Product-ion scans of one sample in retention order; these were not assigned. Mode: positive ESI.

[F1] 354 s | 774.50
strong (>30%): 758.224 759.219 760.211 764.368 761.225 753.339 769.676 768.659 766.668 762.218
medium (5-30%): 281.057 307.947 610.254 551.528 760.283 114.896 112.895 580.548 765.669 763.591 762.070 758.838 758.325 758.387 756.319 751.602 751.766 745.461 467.373 318.717 720.700 554.765 699.356 674.154 579.541 575.503

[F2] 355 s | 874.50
strong (>30%): 860.407 853.799 820.329 852.253 307.941 579.518 862.782 856.769 857.332 820.949 744.397 577.533 114.892 870.719 835.568 780.539 662.425 552.500
medium (5-30%): 523.475 857.729 631.510 629.616 551.501 498.610 866.833 211.082 580.509 578.540 242.003 871.094 866.781 864.820 859.239 853.907 850.774

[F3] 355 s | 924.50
strong (>30%): 740.276 869.326 901.776 741.283 870.318 909.307 907.270 904.647 910.353 922.873 911.426 912.207 905.436 871.310 824.307 742.287 906.267
medium (5-30%): 112.897 900.778 904.338 906.789 871.367 853.306 852.303 920.084 114.894 724.263 922.451 920.438 920.693 913.619 908.717 903.590 883.815 677.228

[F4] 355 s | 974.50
strong (>30%): 966.334 967.344
medium (5-30%): 968.332 944.374 945.380 946.378 770.138 947.322 946.331 971.299 954.862 929.154 882.455 867.601 800.363 969.043 962.898 960.787 950.432 741.283
weak (<5%): 630.471 112.896 972.224 966.016 954.594 953.382 382.158 962.383 147.063 307.941 954.119 820.015 740.299 114.895

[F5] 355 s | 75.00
strong (>30%): 59.049
medium (5-30%): 69.045 61.039 56.050 53.001 55.055 60.046 72.079 73.063 51.024
weak (<5%): 72.044 70.063 71.066 53.038 65.037 58.028 55.018

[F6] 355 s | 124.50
strong (>30%): 118.085 58.064
medium (5-30%): 100.074 59.048 70.064 59.071 65.037 77.038 120.080 119.086 91.052 56.048 55.053 121.029 103.055 101.059 73.064 72.080 109.010 119.053 114.064
weak (<5%): 114.088 81.069 93.066 67.053 107.064 94.056 57.033 104.065 109.076 79.053 53.039 69.065 51.022 115.045 86.061

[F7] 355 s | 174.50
strong (>30%): 120.081 133.065 105.069 163.061 70.065 127.122
medium (5-30%): 138.067 103.053 86.095 135.055 149.024 77.039 121.086 162.114 122.059 69.069 137.084 166.085 59.060 91.055 93.068 108.053 149.062 79.054 110.069 67.030 157.095 116.071 134.069 114.092 156.106 119.080 131.084 100.075 170.083
weak (<5%): 171.109

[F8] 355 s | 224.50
strong (>30%): 160.075 217.103 218.127 170.080 205.158
medium (5-30%): 149.023 185.103 152.070 161.077 195.123 220.182 115.055 205.101 163.095 198.076 159.065 209.102 103.038 132.082 133.064 145.101 89.061 165.054 87.045 219.173 147.048 59.059 191.085 117.061 206.159 181.073 142.075 217.164 136.074 177.130 116.060

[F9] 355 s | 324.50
strong (>30%): 189.026 155.038 259.081
medium (5-30%): 180.089 110.071 71.061 190.028 321.107 156.042 260.082 191.023 197.930 113.018 120.081 261.079 152.067 301.131 157.034 160.081 209.050 112.897 319.147 138.014 307.133 303.126 111.117 231.072 140.016 134.059 210.072
weak (<5%): 202.069 118.086 283.143 98.984 305.121 162.085

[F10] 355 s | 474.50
strong (>30%): 341.020 471.203 445.125 429.090 446.124 472.198 221.087
medium (5-30%): 342.024 447.119 281.050 147.065 207.033 369.119 467.177 431.086 462.151 430.085 459.186 223.080 317.118 295.104 455.211 371.128 283.044 469.168 460.179 148.066 472.690 468.224 282.055 470.164 370.131 463.152 443.143 338.054 118.088

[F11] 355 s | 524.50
strong (>30%): 281.053 503.109 338.052 519.143 282.055
medium (5-30%): 147.067 503.297 504.113 221.086 415.035 520.148 340.051 259.076 506.127 509.151 490.330 484.155 489.300 521.138 516.118 283.054 505.114 513.197 326.971 522.161 355.067 515.329 511.243 299.058 341.018 416.052 485.971 189.027 300.051 521.538 502.405

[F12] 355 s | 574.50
strong (>30%): 553.218 551.208 355.084 223.090 563.160 553.108 371.117 370.138 571.276 560.245 557.154 555.197 552.222 568.165 563.489 558.205 338.054 551.501 112.896 555.055 556.374 554.251 552.517
medium (5-30%): 570.523 416.059 570.120 296.114 558.277 559.083 356.064 555.260 554.225 536.947 537.150 536.731 534.215

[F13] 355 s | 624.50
strong (>30%): 610.182 611.183 355.065 612.183
medium (5-30%): 221.082 613.196 356.060 281.050 609.253 357.066 613.730 267.000 282.050 617.403 610.550 612.457 400.976 222.085 609.521 614.189 358.073 295.096 577.115 268.992 338.053
weak (<5%): 291.965 416.036 618.286 614.591 608.549 604.258 147.065 528.232 444.220 415.037 268.001

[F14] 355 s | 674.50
strong (>30%): 429.088 341.014 430.084 356.070 651.209 295.109
medium (5-30%): 342.012 371.132 221.075 657.531 147.062 431.101 670.318 467.369 112.896 511.266 357.054 308.954 384.317 383.316 672.202 665.482 660.377 355.281 489.029 463.805 431.080 400.984 355.087 344.012 309.949 670.186 669.353 668.549 665.784 664.189

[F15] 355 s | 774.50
strong (>30%): 759.235 758.232 760.217 758.652 761.250 766.648
medium (5-30%): 429.073 112.895 763.264 748.309 709.228 551.469 282.052 761.299 768.090 762.301 757.652 753.569 753.623 752.600 752.687 307.947 171.103 342.133 770.562 769.825 763.631 758.107 757.252 754.581 736.543 114.895 622.564 155.101 569.078 117.097

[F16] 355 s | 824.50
strong (>30%): 808.710 551.505 552.540 565.511 112.894 281.052 577.521 821.387 307.940 803.569 822.740 821.193 813.385 810.898
medium (5-30%): 713.206 700.470 429.129 579.519 532.747 505.401 820.897 816.622 811.135 810.771 807.688 801.935 802.711 741.453 635.780 608.573 605.560

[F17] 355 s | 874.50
strong (>30%): 872.617 307.939 861.394 112.891 675.670 579.525 860.381
medium (5-30%): 872.308 868.392 864.592 852.749 774.849 760.380 746.433 864.796 817.639 804.336 274.092 467.376 867.468 866.811 864.758 861.804 860.287 860.809 854.341 820.901 630.489 114.892 204.092 233.990 855.402 854.411 849.729 743.038 679.744

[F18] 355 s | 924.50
strong (>30%): 740.278 870.298 869.322 907.277 906.251 742.273 909.316 902.373 912.421 497.195 910.280
medium (5-30%): 909.262 904.334 852.279 909.484 612.209 741.274 910.199 910.975 890.091 344.123 744.359 307.933 431.126 611.246 604.473 922.267 917.085 910.059 908.441 908.230 905.041 902.984 871.311 853.322 844.106

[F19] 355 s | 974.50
strong (>30%): 967.332 966.340 945.355 968.340
medium (5-30%): 944.345 927.322 960.162 112.895 958.434 968.251 969.329 953.728 969.426 967.747 951.656 951.282 946.297 936.383 880.393 838.515 830.836 779.605
weak (<5%): 970.847 961.786 960.044 954.757 955.437 953.483 941.780 915.854 869.328

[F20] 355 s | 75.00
strong (>30%): 59.050
medium (5-30%): 69.045 61.030 56.051 53.003 70.065 53.038 55.053 60.081 60.045
weak (<5%): 72.081 72.044 58.066 64.008 55.944 52.865 60.989 55.019 73.064 67.056 65.041 52.030 51.023

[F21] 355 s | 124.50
strong (>30%): 118.085 58.064 59.049
medium (5-30%): 59.071 70.064 77.037 100.074 65.037 121.080 103.052 84.044 56.049 120.080 109.009 73.063 91.052 121.027 86.058 61.035 72.081 114.090 55.053 79.054 82.067 69.070 51.021 67.044 85.061 108.076 57.058
weak (<5%): 119.091 86.096 122.097 84.081 101.062 71.063

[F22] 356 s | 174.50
strong (>30%): 120.079 105.069 70.064 133.063 86.095 103.053 138.065
medium (5-30%): 127.121 69.069 163.061 77.038 135.045 79.052 121.081 89.057 162.110 116.068 108.051 59.048 149.025 137.080 114.090 58.064 91.053 67.029 93.067 112.074 160.084 59.059 134.069 100.073 107.077 171.147 122.061 110.071 84.958

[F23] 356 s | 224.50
strong (>30%): 160.076 218.131 217.107 205.160 195.123 170.081
medium (5-30%): 185.105 149.025 198.075 132.081 161.079 163.096 159.069 209.103 152.070 220.183 115.055 219.176 181.069 208.133 59.058 165.056 142.068 117.059 219.129 220.118 205.102 203.053 158.029 133.083 116.058 121.063 177.128 129.067 151.097 153.082

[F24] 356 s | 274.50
strong (>30%): 149.024
medium (5-30%): 150.028 261.093 150.079 205.089 263.093
weak (<5%): 173.079 219.122 132.068 87.044 148.115 193.084 252.157 232.029 120.082 137.045 152.070 175.112 163.094 267.142 181.069 235.192 57.070 213.116 262.092 121.030 174.051 179.116 126.012 182.082 206.086 270.277 254.010 255.073 161.098 149.115

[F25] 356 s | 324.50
strong (>30%): 189.025 259.080 155.038
medium (5-30%): 321.097 180.087 301.132 307.116 191.020 305.121 138.009 110.070 261.076 312.101 190.029 317.103 229.108 197.926 315.102 152.072 117.070 260.075 285.127 322.182 253.084 293.137 307.256 71.060 319.148 188.070
weak (<5%): 303.096 140.068 208.094 113.014 283.071 156.039 213.122

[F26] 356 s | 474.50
strong (>30%): 341.020 445.116 471.199 429.084 446.126 447.119 147.066 207.033 221.084 342.017 472.202
medium (5-30%): 430.093 369.123 370.124 459.181 343.012 431.085 281.047 469.170 453.189 282.060 455.143 118.085 462.152 462.242 295.100 222.084 460.166 223.078 467.152 371.147 208.035 209.022 296.152 265.020 299.061

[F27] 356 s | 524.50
strong (>30%): 281.053 503.108 415.047
medium (5-30%): 519.152 282.053 147.065 504.101 221.082 283.053 509.149 338.051 326.962 259.079 506.111 173.136 519.242 299.062 295.105 489.296 520.139 416.037 341.021 505.104 511.182 508.208 307.941 189.027 369.124 265.004 522.199 506.334 510.194 521.128 328.953 507.241 505.524

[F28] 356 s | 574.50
strong (>30%): 569.293 557.227 112.895 243.138 295.099 221.088 223.080 555.232 324.060 553.251 552.192 371.108 355.097 284.289 300.057 416.059 147.066 370.121 571.217 562.159 559.209 558.248 552.311 551.270 537.143 207.030 283.044 423.083 403.130 395.095 357.088 572.333 571.178 559.259 563.221 561.203

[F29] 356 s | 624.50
strong (>30%): 610.179 355.070 611.177 612.176 356.072
medium (5-30%): 608.214 281.050 357.066 617.404 221.080 613.171 570.190 371.113 415.034 614.170 611.303 369.116 613.222 266.998 224.095 400.979 607.205 282.047 353.178 267.997 222.087 324.136 304.743 542.998 233.980 297.075 285.010 268.991 112.896 358.067 615.493

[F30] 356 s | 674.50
strong (>30%): 429.083 341.018 355.066 651.228 430.084 658.321 656.336 112.893
medium (5-30%): 661.221 342.013 343.008 221.080 667.205 496.909 670.330 655.332 359.089 654.312 114.892 369.117 307.936 667.257 661.898 661.317 660.417 660.678 654.500 653.286 625.216 603.681 566.574 564.096 431.092 552.510 662.263 478.855

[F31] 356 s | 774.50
strong (>30%): 758.220 759.229 760.226 772.657 495.399 754.604 758.325 757.625 755.644 752.580 468.387
medium (5-30%): 565.458 769.539 764.142 429.064 761.223 759.294 758.420 754.321 307.931 112.895 297.167 509.393 504.141 429.126 207.035 771.566 771.182 582.544 577.762 503.111 221.080 114.889 227.124 771.672 765.978

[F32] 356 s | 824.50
strong (>30%): 811.376 816.340 803.343 112.893 406.687 822.634 821.921 818.371 820.664 819.615 820.376 813.382 812.821 810.214 805.357 805.077 802.602 801.387 777.067 735.531 715.395 706.388 705.938 355.065 307.939 577.565 219.019 211.071 114.891 818.690 811.626 812.455 772.409 767.981 756.836 728.512

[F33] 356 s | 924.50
strong (>30%): 741.284 869.315 740.289 870.318 910.276
medium (5-30%): 852.316 112.897 429.094 920.282 742.319 777.272 241.997 907.258 918.231 908.866 871.303 811.682 742.260 730.839 382.172 594.236 920.188 919.742 909.305 909.791 907.858 899.723 870.253 355.049 431.138 355.083
weak (<5%): 922.027 901.338 877.827 723.269 696.279

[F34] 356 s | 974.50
strong (>30%): 966.342 944.359 967.326 945.350 968.334
medium (5-30%): 740.277 967.388 961.400 962.374 946.365 307.934 954.185 112.895 969.435 968.402 965.210 960.541 950.028 927.333 940.368 742.284
weak (<5%): 969.373 965.482 946.320 955.992 869.316 114.894 971.401 960.219 958.959 955.132

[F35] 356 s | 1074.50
strong (>30%): 1062.441 1065.812 1050.462 1063.244 880.276
medium (5-30%): 1066.701 1053.367 1047.088 1032.688 1072.763 1066.025 1059.062 1056.775 1055.361 1036.353 1028.476 114.891 112.894 1070.320 1071.392 1066.830 1054.348 1019.704 935.899 876.267 865.523 307.943
weak (<5%): 1069.484 1069.973

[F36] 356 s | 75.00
strong (>30%): 59.049
medium (5-30%): 56.048 61.037 60.044 53.001 69.042 58.063 70.064 55.053
weak (<5%): 57.031 60.080 53.037 72.083 72.044 51.020 55.015 71.053 65.036

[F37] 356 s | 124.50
strong (>30%): 118.085 58.064 59.047
medium (5-30%): 59.071 100.074 77.036 91.054 65.036 73.062 79.053 103.050 70.063 120.077 119.087 81.069 121.031 56.048 114.063 108.074 55.054 115.051 101.055 122.092 84.963 78.040 57.069
weak (<5%): 121.092 67.050 53.038 106.061 109.077 119.045 72.079 115.071 95.083 84.041

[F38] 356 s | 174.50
strong (>30%): 120.081 133.066 105.069 163.060 70.066 138.067 86.097 127.123
medium (5-30%): 103.053 135.051 162.112 110.070 112.075 79.054 149.024 122.058 69.069 158.084 77.038 132.104 121.087 137.084 166.086 89.061 134.067 114.094 106.071 59.061 135.104 67.028 107.050 116.072 69.046 108.055 157.099 123.043

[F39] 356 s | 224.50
strong (>30%): 160.074 218.127 205.156 217.105 149.021
medium (5-30%): 170.080 185.103 163.092 198.076 132.080 117.056 209.100 195.122 152.067 161.078 220.181 159.063 220.117 115.053 205.099 165.054 129.067 142.063 145.100 219.175 133.087 211.108 91.052 208.131 191.093 59.056 103.038 93.068 77.037 133.063 147.048

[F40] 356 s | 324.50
strong (>30%): 189.025 259.078 155.037
medium (5-30%): 305.117 321.095 180.086 301.124 260.082 317.101 315.105 110.069 319.091 190.028 293.861 191.023 297.148 173.129 322.179 156.037 181.077 197.929 177.120 251.009 312.114 217.101 319.132 202.058 118.086 313.213 307.115 305.177 322.130 98.982
weak (<5%): 242.049 199.165 262.061

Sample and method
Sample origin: Homo sapiens
MS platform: TripleTOF 5600+
Study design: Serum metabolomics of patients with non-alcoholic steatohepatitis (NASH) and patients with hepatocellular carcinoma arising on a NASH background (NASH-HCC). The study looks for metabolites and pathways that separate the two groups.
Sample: clinical group: NASH with hepatocellular carcinoma; material: serum; method: SWATH positive mode
Title: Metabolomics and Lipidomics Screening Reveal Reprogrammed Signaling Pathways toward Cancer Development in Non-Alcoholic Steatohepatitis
